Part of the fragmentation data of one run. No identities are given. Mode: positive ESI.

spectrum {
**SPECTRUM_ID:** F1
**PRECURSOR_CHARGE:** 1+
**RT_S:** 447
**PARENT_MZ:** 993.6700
m/z,intensidade
104.1066,61
105.1098,11
124.9996,3
184.0729,100
185.0765,20
186.0772,7
258.1093,3
313.2735,2
314.2768,1
478.3282,8
479.3320,11
480.3344,7
496.3388,43
497.3419,64
498.3448,42
}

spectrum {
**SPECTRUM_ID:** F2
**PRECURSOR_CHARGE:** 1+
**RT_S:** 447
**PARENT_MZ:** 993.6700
m/z,intensidade
478.2507,13
479.2524,16
480.2589,10
496.2695,75
497.2587,100
498.2458,59
510.2499,4
511.2753,7
512.2756,4
599.3254,16
600.3470,31
601.3506,25
934.4652,2
975.5168,1
}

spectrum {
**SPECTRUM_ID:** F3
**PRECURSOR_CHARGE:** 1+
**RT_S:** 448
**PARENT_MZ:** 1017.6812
m/z,intensidade
104.1066,16
124.9995,3
184.0728,100
258.1096,1
478.3278,5
496.3386,29
504.3439,2
522.3541,7
}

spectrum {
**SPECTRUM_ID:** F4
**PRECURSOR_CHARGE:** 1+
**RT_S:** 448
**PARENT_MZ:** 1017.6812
m/z,intensidade
478.2491,18
496.2633,96
504.2501,12
510.2915,8
522.2607,100
536.2479,6
625.3521,38
679.2881,7
958.4280,2
}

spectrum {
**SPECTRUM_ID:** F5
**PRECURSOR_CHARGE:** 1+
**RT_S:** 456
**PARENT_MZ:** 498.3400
m/z,intensidade
104.1065,44
105.1097,15
122.9875,1
124.9995,1
184.0727,100
185.0764,41
186.0772,33
259.1128,2
260.1156,1
315.2781,1
437.2060,1
480.3340,12
498.3438,30
}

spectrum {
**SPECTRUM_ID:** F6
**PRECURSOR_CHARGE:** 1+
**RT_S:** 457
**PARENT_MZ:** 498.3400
m/z,intensidade
104.0590,10
105.0225,4
106.1265,1
184.0016,27
185.0340,13
186.0049,9
478.2445,4
479.2843,26
480.2672,100
}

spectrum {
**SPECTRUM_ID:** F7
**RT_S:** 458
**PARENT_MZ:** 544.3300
m/z,intensidade
104.1066,42
146.9815,4
339.2887,2
485.2626,100
544.3362,21
}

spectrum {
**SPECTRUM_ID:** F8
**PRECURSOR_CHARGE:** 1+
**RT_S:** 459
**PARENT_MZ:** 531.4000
m/z,intensidade
104.1066,41
105.1098,13
106.1101,1
124.9995,1
184.0728,100
185.0764,35
186.0772,25
259.1133,1
348.3397,2
512.3953,2
513.3934,12
531.4041,30
}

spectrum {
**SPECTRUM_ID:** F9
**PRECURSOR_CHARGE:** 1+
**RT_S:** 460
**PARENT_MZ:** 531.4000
m/z,intensidade
124.9437,1
184.0325,38
185.0382,16
186.0928,8
511.5181,5
512.3873,56
513.3779,100
531.4071,2
}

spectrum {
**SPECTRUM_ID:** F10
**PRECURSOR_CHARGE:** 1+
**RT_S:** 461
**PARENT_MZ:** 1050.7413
m/z,intensidade
104.1066,58
124.9996,3
184.0729,100
258.1095,4
339.2893,2
346.3324,1
504.3443,10
511.3881,10
522.3544,54
523.3564,2
529.3986,55
}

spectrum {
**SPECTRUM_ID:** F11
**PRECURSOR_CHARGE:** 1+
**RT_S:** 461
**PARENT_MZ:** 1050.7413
m/z,intensidade
504.2516,17
511.2951,17
522.2484,100
523.3250,2
528.4639,5
529.2988,100
536.2727,6
543.3545,7
625.3240,32
631.4095,1
632.3755,31
991.5281,2
1032.6115,1
}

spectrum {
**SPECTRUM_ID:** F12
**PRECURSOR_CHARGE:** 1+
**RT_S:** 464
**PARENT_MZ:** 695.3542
m/z,intensidade
176.1854,20
184.0597,30
214.0346,11
409.2684,10
524.5970,16
546.5795,10
548.3351,20
554.9570,13
565.3059,8
606.3979,14
618.2443,8
621.5463,10
635.6286,31
637.4579,100
661.4644,10
662.4461,9
676.6466,17
686.6733,24
}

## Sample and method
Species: Homo sapiens
Instrument: LTQ Velos ETD
Preparation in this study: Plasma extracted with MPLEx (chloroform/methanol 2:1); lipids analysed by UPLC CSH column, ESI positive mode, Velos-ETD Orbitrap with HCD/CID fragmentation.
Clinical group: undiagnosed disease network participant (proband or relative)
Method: LC-MS/MS lipidomics, positive mode
Material: blood plasma
Project: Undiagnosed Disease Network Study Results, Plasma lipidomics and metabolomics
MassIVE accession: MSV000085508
